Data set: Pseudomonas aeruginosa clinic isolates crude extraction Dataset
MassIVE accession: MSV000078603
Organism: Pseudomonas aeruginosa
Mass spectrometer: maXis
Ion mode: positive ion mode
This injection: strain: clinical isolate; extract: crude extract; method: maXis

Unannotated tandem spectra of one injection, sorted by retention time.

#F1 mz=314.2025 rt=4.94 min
159.063, 100
160.070, 16
172.075, 24
182.098, 20
184.069, 25
186.084, 17
196.068, 28
210.086, 23
222.078, 25
258.891, 43
276.900, 19
279.898, 16
294.910, 28
296.192, 46

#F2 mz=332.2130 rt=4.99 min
90.965, 6
168.077, 15
170.092, 100
171.095, 17
174.048, 9
175.059, 9
199.095, 6
217.069, 8
230.143, 7
270.269, 7
276.898, 10
278.038, 6
294.916, 11
312.184, 10

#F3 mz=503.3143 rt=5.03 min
244.163, 100
245.166, 17
260.157, 39
261.161, 5

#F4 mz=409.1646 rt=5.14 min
253.913, 14
258.108, 24
274.886, 15
294.147, 15
316.839, 30
321.203, 67
322.203, 34
332.863, 19
334.853, 18
339.210, 100
352.865, 30
357.222, 40
368.878, 17
409.165, 76

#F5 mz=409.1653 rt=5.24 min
108.134, 12
310.904, 17
321.200, 57
321.376, 17
322.208, 14
334.853, 12
339.213, 66
340.187, 13
340.219, 22
350.864, 13
357.219, 17
368.875, 18
370.870, 28
409.166, 100

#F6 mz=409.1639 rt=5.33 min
205.913, 12
223.923, 9
245.225, 7
274.886, 10
294.066, 8
316.841, 24
321.201, 33
322.197, 9
323.214, 10
339.210, 26
340.220, 13
352.861, 13
357.220, 12
409.162, 100

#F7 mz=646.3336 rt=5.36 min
260.157, 100
261.160, 18
646.329, 5

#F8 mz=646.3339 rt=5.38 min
260.157, 100
261.160, 21
353.220, 5
646.338, 6

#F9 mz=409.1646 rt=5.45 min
120.044, 6
206.082, 5
213.154, 5
309.070, 5
316.844, 8
321.202, 24
322.203, 8
338.094, 6
339.210, 27
350.979, 5
351.851, 7
352.865, 7
370.877, 13
409.166, 100

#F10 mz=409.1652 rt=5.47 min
223.918, 6
264.865, 6
274.135, 8
304.183, 6
314.850, 9
321.203, 21
332.856, 9
334.850, 7
339.212, 14
341.208, 7
352.869, 9
368.868, 7
370.871, 13
409.164, 100

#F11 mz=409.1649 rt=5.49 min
130.006, 6
223.919, 6
274.891, 7
285.322, 6
314.841, 12
321.203, 21
322.196, 7
322.300, 19
334.856, 7
339.212, 38
340.215, 18
352.863, 9
369.239, 7
409.163, 100

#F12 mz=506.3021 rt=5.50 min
210.075, 16
212.088, 32
213.091, 10
223.811, 6
277.205, 8
295.218, 10
296.231, 9
306.833, 6
389.856, 6
409.171, 6
420.918, 6
449.229, 14
491.278, 11
506.303, 100

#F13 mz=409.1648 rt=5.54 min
209.068, 5
292.894, 5
318.860, 6
320.881, 4
321.201, 14
323.303, 4
339.214, 9
340.219, 4
354.292, 4
357.223, 6
368.885, 7
370.872, 7
388.886, 5
409.164, 100

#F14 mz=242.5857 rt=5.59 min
110.078, 21
118.916, 26
132.043, 23
132.091, 22
136.930, 28
147.113, 76
154.939, 62
172.947, 24
184.070, 24
194.950, 40
212.954, 54
223.930, 23
230.968, 100
236.977, 98

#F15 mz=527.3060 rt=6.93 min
169.043, 5
187.053, 5
211.124, 46
212.127, 6
270.181, 4
313.087, 4
357.179, 54
358.179, 10
381.250, 44
382.254, 17
507.289, 4
509.304, 3
525.329, 5
527.305, 100

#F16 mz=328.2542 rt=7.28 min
112.987, 6
159.060, 9
172.069, 7
185.074, 6
193.084, 5
209.078, 4
211.094, 5
212.096, 6
227.088, 10
243.121, 5
245.099, 7
253.103, 5
326.239, 21
328.255, 100

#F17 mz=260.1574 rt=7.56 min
105.008, 5
118.972, 6
146.055, 11
147.062, 9
160.066, 6
175.058, 86
176.060, 17
186.050, 33
188.065, 15
189.070, 12
202.077, 7
216.923, 7
236.940, 13
260.157, 100

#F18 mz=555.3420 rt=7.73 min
144.933, 7
299.185, 12
313.096, 10
330.064, 8
343.188, 11
357.177, 7
385.212, 10
409.277, 10
509.307, 7
512.098, 10
537.333, 100
538.337, 39
553.327, 8
555.339, 26

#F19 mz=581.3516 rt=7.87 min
239.151, 19
251.182, 6
286.174, 9
288.182, 9
362.834, 6
385.208, 29
386.216, 8
393.055, 6
435.297, 33
436.304, 12
492.802, 8
563.347, 21
564.362, 6
581.351, 100

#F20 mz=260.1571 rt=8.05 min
130.060, 8
146.057, 17
147.063, 13
159.867, 7
175.058, 100
176.061, 24
186.050, 20
188.066, 10
198.084, 6
198.908, 7
201.068, 12
234.932, 10
236.940, 8
260.156, 77

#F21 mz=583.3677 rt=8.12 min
111.080, 7
187.058, 6
239.154, 9
267.182, 9
286.169, 6
287.012, 8
324.189, 7
357.176, 10
358.177, 9
385.210, 23
437.311, 34
438.313, 9
490.729, 6
583.365, 100

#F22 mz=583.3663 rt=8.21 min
155.003, 10
175.039, 11
209.186, 10
231.920, 11
239.151, 16
269.012, 10
286.173, 26
302.898, 11
353.398, 10
385.208, 11
413.240, 10
437.311, 47
452.746, 11
583.366, 100

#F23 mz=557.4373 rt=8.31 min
172.070, 9
270.178, 15
271.182, 7
286.171, 5
301.203, 100
302.206, 22

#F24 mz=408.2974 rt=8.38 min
108.038, 12
136.067, 12
150.087, 9
164.098, 8
178.115, 9
206.144, 15
248.159, 7
250.170, 9
321.202, 42
322.201, 19
339.212, 100
340.215, 19
357.222, 26
359.232, 8

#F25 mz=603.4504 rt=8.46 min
243.254, 18
293.150, 27
314.186, 19
321.202, 64
325.207, 26
327.217, 23
339.212, 100
340.216, 23
357.226, 19
417.194, 18
423.044, 23
495.389, 19
543.360, 30
601.712, 20

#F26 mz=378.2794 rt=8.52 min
112.022, 53
179.136, 66
181.050, 61
212.913, 50
223.047, 55
287.854, 50
313.203, 50
321.214, 100
323.213, 50
339.188, 61
339.230, 50
341.225, 79
341.296, 53
357.222, 83

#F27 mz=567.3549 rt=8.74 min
158.961, 10
226.947, 17
228.934, 8
277.168, 100
278.171, 16
279.185, 16
288.190, 8
313.170, 9
327.151, 58
328.155, 12
329.157, 20
330.158, 9
390.838, 8
567.352, 8

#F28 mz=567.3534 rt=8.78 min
226.943, 10
250.086, 8
277.169, 100
278.170, 10
279.184, 11
286.168, 10
288.188, 10
314.129, 8
327.148, 58
328.155, 38
329.162, 11
487.768, 9
565.373, 10
567.360, 18

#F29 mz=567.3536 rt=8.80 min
158.959, 10
226.944, 13
229.208, 6
261.924, 6
277.169, 100
278.172, 17
286.175, 13
288.189, 10
326.140, 7
327.151, 53
328.152, 12
370.246, 9
504.341, 9
565.386, 10

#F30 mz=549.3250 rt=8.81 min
179.068, 14
207.059, 19
225.069, 83
360.247, 14
376.175, 21
433.237, 32
438.206, 18
476.349, 18
489.306, 30
490.307, 18
495.991, 14
510.407, 15
535.173, 15
549.324, 100

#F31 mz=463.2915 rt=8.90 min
97.100, 10
121.099, 13
160.064, 11
187.839, 12
189.163, 11
197.127, 10
259.942, 11
269.005, 13
321.177, 10
351.166, 51
352.173, 14
410.146, 11
445.223, 10
463.290, 100

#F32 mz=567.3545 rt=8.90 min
153.127, 8
191.099, 7
226.944, 23
277.169, 100
278.173, 22
278.898, 7
279.184, 15
286.174, 14
286.264, 7
313.169, 10
327.152, 37
392.839, 10
532.341, 14
532.837, 8

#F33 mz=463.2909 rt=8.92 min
113.057, 11
143.960, 17
187.022, 12
241.053, 11
260.160, 11
267.051, 13
291.171, 11
304.034, 12
351.164, 37
353.187, 11
360.844, 12
368.658, 12
429.693, 15
463.292, 100

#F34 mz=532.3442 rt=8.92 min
173.079, 19
210.116, 19
218.931, 18
220.931, 17
241.910, 18
254.868, 19
268.161, 22
284.151, 17
337.301, 17
435.249, 20
463.286, 28
465.334, 19
529.400, 25
532.343, 100

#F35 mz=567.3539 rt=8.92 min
157.153, 17
158.959, 23
222.133, 19
226.947, 52
277.170, 100
279.183, 27
286.173, 40
327.149, 96
328.154, 38
329.167, 32
404.026, 19
408.830, 17
431.200, 17
565.351, 23

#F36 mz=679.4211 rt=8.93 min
163.075, 10
200.948, 8
230.097, 10
299.060, 8
324.174, 12
349.222, 8
389.200, 8
483.350, 9
493.337, 10
505.324, 10
592.323, 9
629.700, 9
677.404, 16
679.423, 100

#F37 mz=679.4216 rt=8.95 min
134.983, 7
258.878, 8
320.204, 7
364.279, 12
508.719, 9
528.033, 9
537.473, 8
548.381, 8
565.320, 8
585.237, 9
598.365, 7
674.632, 8
677.405, 62
679.419, 100

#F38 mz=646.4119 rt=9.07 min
217.104, 15
223.089, 24
224.088, 13
232.784, 13
249.137, 13
262.136, 18
283.107, 13
326.122, 15
341.225, 18
362.838, 13
472.251, 19
576.842, 14
644.397, 100
646.406, 75

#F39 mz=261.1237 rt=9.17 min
97.112, 11
146.057, 8
147.064, 17
148.063, 8
148.867, 8
158.054, 11
162.055, 9
174.054, 9
175.059, 100
176.060, 37
188.064, 37
189.074, 14
246.113, 8
255.112, 8

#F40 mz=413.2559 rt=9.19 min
52.050, 13
140.957, 12
170.999, 32
189.010, 100
194.033, 13
223.912, 13
235.124, 14
301.132, 88
302.141, 19
303.140, 12
355.821, 15
362.149, 11
411.457, 12
413.255, 93

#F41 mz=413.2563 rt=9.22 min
102.072, 8
125.102, 7
134.122, 7
153.117, 7
169.988, 7
171.000, 29
182.109, 8
189.011, 95
300.881, 7
301.132, 100
302.135, 11
364.871, 8
372.798, 8
413.252, 60

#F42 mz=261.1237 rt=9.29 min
100.913, 5
138.097, 6
143.964, 6
146.055, 6
148.062, 6
162.049, 9
175.057, 100
176.062, 14
187.052, 8
188.063, 10
190.078, 8
207.094, 5
257.960, 6
261.123, 5

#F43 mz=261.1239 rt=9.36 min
108.040, 11
109.079, 13
146.054, 17
147.063, 36
162.048, 12
172.966, 13
175.059, 100
176.061, 15
188.065, 19
188.100, 12
189.075, 20
212.081, 13
248.130, 12
261.124, 31

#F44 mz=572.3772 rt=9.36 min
145.880, 8
191.911, 9
199.168, 9
248.125, 20
250.140, 10
266.132, 12
286.172, 12
331.225, 9
383.235, 8
390.847, 14
442.792, 9
460.251, 17
512.360, 18
572.379, 100

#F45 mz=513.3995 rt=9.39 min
174.933, 6
218.928, 7
240.927, 7
255.300, 7
256.124, 7
258.146, 7
317.193, 7
324.132, 10
373.167, 7
400.840, 7
451.245, 6
471.408, 7
511.396, 7
513.400, 100

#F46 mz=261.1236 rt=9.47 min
61.042, 8
100.106, 8
129.055, 9
145.050, 9
147.063, 14
175.057, 100
176.060, 35
188.067, 25
189.119, 9
201.104, 8
214.110, 8
217.782, 8
248.127, 8
261.124, 14

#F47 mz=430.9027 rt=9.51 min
62.066, 15
71.887, 16
90.973, 33
93.074, 15
121.062, 14
156.981, 19
158.958, 100
184.882, 16
197.006, 20
226.944, 15
245.038, 15
297.093, 16
300.877, 15
413.189, 14

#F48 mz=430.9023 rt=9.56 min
97.881, 16
129.028, 15
158.960, 100
162.935, 16
173.074, 20
189.149, 18
226.942, 25
231.055, 17
316.846, 13
322.869, 13
340.887, 19
391.271, 13
428.416, 14
429.300, 14

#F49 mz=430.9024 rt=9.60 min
56.052, 13
90.974, 25
96.031, 14
125.006, 13
135.112, 12
142.954, 15
158.960, 100
173.074, 12
222.910, 12
224.824, 30
226.945, 23
300.874, 13
322.869, 12
429.320, 22

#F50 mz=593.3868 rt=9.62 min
173.071, 20
195.059, 17
211.052, 15
213.071, 17
272.195, 12
288.187, 17
342.203, 10
419.240, 11
479.247, 17
531.349, 14
532.342, 11
533.367, 25
591.370, 51
593.385, 100

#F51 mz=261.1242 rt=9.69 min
56.937, 10
64.091, 11
104.046, 10
130.062, 12
165.118, 10
175.058, 100
176.062, 28
177.062, 10
188.067, 33
189.081, 10
190.081, 11
239.047, 12
245.113, 11
261.123, 28

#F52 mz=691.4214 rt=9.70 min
227.954, 5
233.076, 8
251.086, 5
269.092, 12
307.150, 5
484.764, 4
551.487, 22
552.491, 20
553.508, 8
631.400, 9
632.420, 7
688.455, 20
689.460, 9
691.421, 100

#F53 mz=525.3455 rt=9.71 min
126.096, 5
235.165, 10
263.191, 6
264.196, 4
285.142, 80
286.147, 16
287.133, 5
312.162, 5
313.173, 100
314.173, 11
315.171, 6
316.166, 6
525.343, 27

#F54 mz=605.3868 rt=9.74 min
207.063, 4
221.869, 2
225.070, 25
226.074, 5
390.874, 2
433.238, 4
434.253, 3
493.266, 14
494.261, 3
545.368, 17
546.374, 10
549.340, 2
603.419, 6
605.387, 100

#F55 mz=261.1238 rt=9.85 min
136.903, 9
145.134, 11
150.820, 10
173.074, 10
175.057, 100
176.061, 28
188.063, 19
189.074, 13
201.140, 9
235.112, 10
248.124, 10
258.143, 10
259.086, 9
261.122, 32

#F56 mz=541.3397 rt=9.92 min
226.954, 8
230.928, 7
258.136, 7
284.154, 8
329.157, 7
339.035, 8
358.754, 7
373.157, 12
399.303, 9
421.903, 7
442.532, 9
512.418, 7
538.777, 8
541.339, 100

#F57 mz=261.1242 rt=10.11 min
144.077, 16
146.057, 20
147.063, 22
162.046, 17
163.052, 17
175.058, 100
176.062, 21
177.071, 16
181.080, 16
189.068, 15
190.083, 16
200.098, 22
218.116, 15
261.127, 16

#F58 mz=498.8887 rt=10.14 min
88.121, 7
158.960, 100
224.034, 8
226.945, 60
260.157, 13
300.876, 8
322.850, 8
340.307, 7
349.155, 8
488.291, 7
496.317, 11
496.399, 7
496.802, 7
497.317, 11

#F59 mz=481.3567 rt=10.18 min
91.924, 11
158.956, 12
238.261, 12
263.192, 80
264.201, 17
271.012, 14
277.133, 13
308.885, 12
312.164, 18
313.172, 22
314.173, 19
322.860, 14
330.953, 12
481.357, 100

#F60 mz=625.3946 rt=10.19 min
62.907, 5
124.058, 4
140.046, 4
216.917, 10
334.040, 5
335.209, 100
336.214, 11
337.208, 4
385.192, 29
406.822, 4
422.835, 4
489.245, 4
625.396, 8

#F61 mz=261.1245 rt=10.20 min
87.053, 11
98.903, 13
122.090, 11
146.055, 26
147.062, 21
160.074, 14
170.789, 12
175.021, 12
175.058, 100
176.063, 11
186.048, 11
186.087, 11
202.072, 11
261.121, 37

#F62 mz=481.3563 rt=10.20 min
107.968, 11
129.983, 11
148.930, 12
158.963, 12
240.915, 11
263.190, 14
264.193, 10
311.301, 13
313.176, 13
333.204, 11
394.939, 11
436.823, 12
479.828, 12
481.356, 100

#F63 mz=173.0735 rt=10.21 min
90.046, 16
96.038, 13
115.054, 25
129.068, 16
131.055, 13
143.073, 18
145.072, 50
148.976, 14
156.077, 43
157.084, 30
158.089, 35
159.087, 52
160.097, 100
171.095, 26

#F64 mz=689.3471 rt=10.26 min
107.040, 7
161.103, 28
263.191, 8
264.193, 9
278.350, 8
307.383, 9
313.172, 60
314.175, 17
434.531, 9
464.057, 8
552.493, 8
553.374, 100
554.299, 8
554.380, 34

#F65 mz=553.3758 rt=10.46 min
263.192, 11
313.173, 100
314.175, 20
315.171, 6
553.376, 20

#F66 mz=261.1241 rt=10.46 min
94.062, 10
133.049, 12
146.056, 20
158.062, 10
169.018, 14
174.054, 11
175.058, 100
176.063, 18
188.064, 20
190.073, 10
245.116, 15
248.120, 14
249.119, 10
261.126, 27

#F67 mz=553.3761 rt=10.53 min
263.190, 10
312.164, 4
313.173, 100
314.175, 21
315.169, 6
550.617, 5
553.374, 31

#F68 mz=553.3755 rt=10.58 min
263.189, 7
264.192, 6
313.172, 100
314.175, 16
315.169, 5
553.377, 32

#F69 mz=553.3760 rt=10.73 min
166.129, 4
200.946, 4
226.946, 7
248.782, 5
263.190, 7
313.171, 100
314.173, 12
315.171, 5
327.215, 4
328.162, 4
413.812, 5
485.360, 5
551.351, 13
553.378, 13

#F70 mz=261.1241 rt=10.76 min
129.057, 11
147.063, 12
162.052, 11
175.058, 100
175.092, 9
187.051, 9
188.066, 13
189.074, 10
190.083, 8
216.156, 9
221.099, 8
221.842, 8
235.930, 9
261.126, 18

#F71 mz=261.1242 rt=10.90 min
130.062, 14
146.063, 14
147.061, 14
161.951, 14
172.070, 13
175.057, 100
176.061, 24
186.090, 14
187.054, 13
188.066, 12
189.073, 13
220.104, 12
239.010, 13
247.124, 19

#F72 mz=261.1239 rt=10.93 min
109.085, 11
115.016, 11
118.004, 11
147.064, 21
175.057, 100
184.960, 9
189.078, 13
215.209, 13
223.124, 10
244.105, 10
244.298, 10
245.100, 10
247.949, 10
248.133, 15

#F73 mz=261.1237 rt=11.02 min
63.068, 12
129.050, 12
139.149, 13
147.062, 30
162.050, 20
175.057, 100
176.063, 19
187.050, 18
188.066, 21
203.094, 13
244.105, 12
246.110, 12
248.123, 36
261.125, 35

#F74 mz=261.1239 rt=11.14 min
130.060, 9
146.055, 14
147.059, 14
158.164, 10
173.854, 10
174.048, 11
175.059, 100
177.066, 10
188.064, 32
200.103, 9
224.192, 12
249.127, 9
259.107, 10
261.122, 40

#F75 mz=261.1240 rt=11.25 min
96.029, 14
100.014, 16
119.070, 18
147.060, 25
175.057, 100
176.057, 42
177.067, 16
178.870, 14
188.068, 25
221.120, 14
246.115, 16
247.097, 32
248.123, 38
261.123, 21

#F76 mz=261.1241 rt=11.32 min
146.125, 11
161.044, 10
164.100, 10
171.223, 12
174.051, 10
175.057, 100
176.060, 33
188.068, 20
190.081, 11
192.824, 10
194.943, 11
222.100, 10
247.110, 10
261.124, 34

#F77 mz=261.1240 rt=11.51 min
97.112, 18
106.917, 17
127.959, 15
147.063, 15
148.073, 16
170.080, 18
175.057, 100
176.066, 27
176.125, 19
188.064, 26
202.084, 16
226.255, 17
233.033, 16
246.109, 18

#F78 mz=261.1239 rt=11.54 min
106.904, 11
146.055, 8
147.063, 12
159.058, 7
175.057, 100
176.058, 12
188.066, 7
189.064, 7
198.086, 7
245.102, 12
245.939, 8
248.129, 13
259.152, 7
261.125, 18

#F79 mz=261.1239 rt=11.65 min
84.879, 13
100.036, 13
147.066, 24
158.843, 17
158.883, 16
174.054, 17
175.057, 100
176.063, 28
188.066, 23
189.070, 13
241.041, 12
245.108, 13
247.132, 12
261.123, 31

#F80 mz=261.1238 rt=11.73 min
67.006, 8
121.158, 8
130.056, 8
147.063, 10
155.085, 10
162.048, 9
170.051, 8
174.046, 8
175.058, 100
188.066, 21
189.066, 11
235.103, 9
247.936, 9
261.123, 36

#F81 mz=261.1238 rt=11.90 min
146.055, 14
147.069, 21
148.074, 17
171.106, 14
175.058, 100
176.068, 17
188.067, 50
203.835, 20
233.097, 14
245.113, 15
246.115, 16
247.126, 15
248.124, 26
261.125, 50

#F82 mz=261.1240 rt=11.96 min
52.949, 16
146.056, 32
175.059, 100
187.051, 27
188.066, 40
195.104, 14
204.173, 15
209.180, 16
227.102, 16
245.113, 16
246.985, 13
249.118, 15
249.143, 14
261.124, 42

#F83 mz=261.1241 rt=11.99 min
58.036, 16
147.065, 29
147.847, 20
149.954, 18
158.056, 21
161.043, 18
175.056, 100
176.061, 41
188.065, 18
231.152, 20
232.145, 18
245.107, 18
247.113, 31
261.124, 45

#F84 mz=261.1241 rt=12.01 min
123.866, 13
132.052, 14
146.056, 15
175.058, 100
177.071, 17
179.837, 13
188.062, 37
189.078, 14
203.083, 13
239.007, 13
247.122, 13
248.999, 16
259.179, 13
261.125, 56

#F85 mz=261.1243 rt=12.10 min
62.907, 19
107.071, 18
121.055, 17
143.026, 18
148.065, 18
159.067, 20
175.057, 100
176.065, 39
188.065, 33
220.113, 17
229.082, 18
245.103, 23
259.131, 18
261.123, 62

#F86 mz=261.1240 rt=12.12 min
126.042, 13
146.054, 13
147.060, 19
162.063, 13
164.990, 13
174.046, 13
175.023, 13
175.056, 100
188.068, 24
190.078, 13
245.111, 13
247.125, 20
252.049, 15
261.124, 42

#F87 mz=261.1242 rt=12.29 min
73.996, 16
162.048, 16
166.114, 18
175.058, 100
188.067, 19
189.072, 18
205.086, 17
219.107, 16
234.134, 16
243.096, 20
245.115, 41
247.116, 17
248.121, 20
261.123, 36

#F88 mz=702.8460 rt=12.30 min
158.960, 12
226.945, 100
294.931, 11
362.918, 24
430.900, 7

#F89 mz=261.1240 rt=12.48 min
56.078, 15
131.051, 15
146.053, 35
147.065, 29
162.811, 23
174.050, 27
175.058, 100
176.060, 15
187.053, 28
188.064, 58
231.136, 15
245.113, 24
248.126, 27
261.127, 14

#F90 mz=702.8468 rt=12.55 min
158.961, 11
226.945, 100
227.951, 9
294.933, 11
362.917, 33
363.918, 4
430.901, 14

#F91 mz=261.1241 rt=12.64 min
146.060, 16
147.065, 17
150.837, 16
159.812, 17
161.043, 18
175.057, 100
176.061, 17
187.087, 18
189.074, 20
199.089, 19
203.148, 17
221.996, 22
230.115, 20
261.123, 70
